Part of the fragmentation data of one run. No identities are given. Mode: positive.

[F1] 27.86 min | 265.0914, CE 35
246.988:44 237.042:3 229.042:100 211.007:6 174.984:3 160.959:4 149.105:4 145.058:9 139.024:5 133.060:3

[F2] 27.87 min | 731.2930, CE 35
713.412:70 599.308:72 566.977:63 552.722:100 551.243:58 528.549:82 526.520:52 487.235:49 470.230:92 435.432:74

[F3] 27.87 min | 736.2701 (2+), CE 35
718.169:93 717.465:52 692.690:23 664.254:47 573.537:50 558.648:57 496.388:42 470.498:46 442.063:37 381.625:100

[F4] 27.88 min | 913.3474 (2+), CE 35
895.783:100 878.742:70 762.500:53 747.246:74 710.358:30 684.502:13 682.521:91 576.622:49 464.200:38

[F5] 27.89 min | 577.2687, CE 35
568.941:23 559.922:35 559.213:100 515.506:19 459.275:22 429.504:24 414.440:35 409.217:27 400.005:20 393.293:26

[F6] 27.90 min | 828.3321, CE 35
816.300:70 811.084:72 810.421:100 784.331:43 782.291:94 772.823:74 764.569:44 724.047:42 652.501:58 473.381:44

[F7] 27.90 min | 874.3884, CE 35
834.076:41 819.581:100 784.889:22 741.672:30 736.388:25 656.059:36 579.778:55 519.742:38 512.518:25 501.882:50

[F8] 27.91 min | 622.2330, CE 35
604.339:23 580.900:14 576.265:42 489.418:32 468.471:15 411.440:19 410.724:100 392.842:93 375.144:44 231.107:32

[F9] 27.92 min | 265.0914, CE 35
246.954:52 237.101:5 228.959:100 217.111:2 210.972:4 175.071:2 148.982:4 145.010:10 138.912:3 133.030:6

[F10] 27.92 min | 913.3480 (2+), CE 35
1149.560:99 892.146:61 869.078:74 778.103:53 731.501:66 710.784:100 649.384:90 568.291:42 534.628:48 516.877:44

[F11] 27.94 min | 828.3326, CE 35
810.617:100 791.388:49 771.885:49 698.209:74 652.564:84 650.102:77 646.713:66 642.389:85 521.385:49 507.723:62

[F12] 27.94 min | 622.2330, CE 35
604.466:31 603.838:17 576.099:37 503.350:19 410.872:87 392.933:100 375.129:31 364.318:20 248.741:31 230.990:35

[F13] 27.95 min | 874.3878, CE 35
864.670:29 828.060:27 775.447:34 741.784:55 740.084:33 709.879:38 433.407:35 429.112:37 416.361:100 382.388:44

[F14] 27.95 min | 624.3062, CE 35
615.011:40 609.501:65 606.463:58 605.341:71 596.310:45 495.180:67 462.415:100 461.339:71 401.997:61 362.910:36

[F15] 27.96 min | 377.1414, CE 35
359.209:29 358.382:23 335.127:24 329.323:18 317.244:16 287.164:22 275.140:100 263.323:17 245.204:78 189.135:16

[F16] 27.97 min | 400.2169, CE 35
384.408:2 357.060:1 253.094:2 222.756:1 195.058:100 177.024:2 133.035:3

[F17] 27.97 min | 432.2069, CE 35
414.402:30 413.211:12 346.159:5 345.212:6 282.757:100 281.852:27 252.904:52 252.234:7 167.129:7 166.009:19

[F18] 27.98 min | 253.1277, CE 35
236.154:19 235.035:83 225.108:51 223.071:15 211.032:15 207.100:29 162.997:14 151.049:22 135.902:17 91.041:100

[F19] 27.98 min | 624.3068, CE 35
614.985:31 607.293:76 606.345:49 605.576:100 494.152:30 484.894:30 469.396:44 461.074:35 447.262:58 393.713:40

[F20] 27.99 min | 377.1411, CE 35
359.186:26 358.162:24 347.166:12 335.109:18 317.109:16 295.749:10 287.167:18 275.183:80 245.104:100 189.170:36

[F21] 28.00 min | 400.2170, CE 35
384.320:2 356.831:2 252.796:1 222.908:1 195.065:100 177.102:1 133.026:3

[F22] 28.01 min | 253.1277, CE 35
236.149:25 235.073:100 225.105:25 212.264:9 208.121:9 207.016:10 196.928:18 150.959:16 127.121:9 90.991:23

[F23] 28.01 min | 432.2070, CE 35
414.494:30 413.426:7 387.201:17 314.333:10 282.750:100 281.864:15 270.228:14 253.065:23 167.050:9 166.140:22

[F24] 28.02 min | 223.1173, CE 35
209.102:7 207.059:46 205.034:29 195.125:8 181.893:9 177.122:16 162.837:100 152.031:9 144.985:18 126.935:5

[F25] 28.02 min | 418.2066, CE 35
400.176:6 382.362:1 381.439:1 360.376:1 239.143:1 238.021:5 170.044:1 165.992:100 120.054:7

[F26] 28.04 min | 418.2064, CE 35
400.270:8 381.757:1 255.775:1 238.915:1 238.115:9 170.010:2 166.017:100 120.021:6

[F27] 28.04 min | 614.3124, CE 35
596.503:100 496.055:39 467.006:42 453.177:34 452.295:37 436.332:47 411.344:32 410.255:37 304.143:51 286.984:38

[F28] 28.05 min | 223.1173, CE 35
209.033:4 207.021:44 206.220:5 205.046:26 195.050:7 181.858:7 177.056:12 162.917:100 151.986:8 144.935:15

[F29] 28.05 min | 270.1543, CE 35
253.035:20 252.072:85 249.204:11 242.105:30 228.141:10 224.185:100 214.265:11 208.168:21 180.178:11 153.007:28

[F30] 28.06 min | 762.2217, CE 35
670.280:6 633.227:14 630.552:11 607.864:13 540.217:100 408.072:100 407.318:8 391.975:11 378.140:61 312.876:8

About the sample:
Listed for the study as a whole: Petroselinum crispum, blank sample
Mass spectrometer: LTQ-FT (Thermo Fisher Scientific)
Sample: cultivar: Paramount; treatment: cultivation shelf grown; tissue: shoot; organism: Petroselinum crispum
Data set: LC-MS analysis of parsley
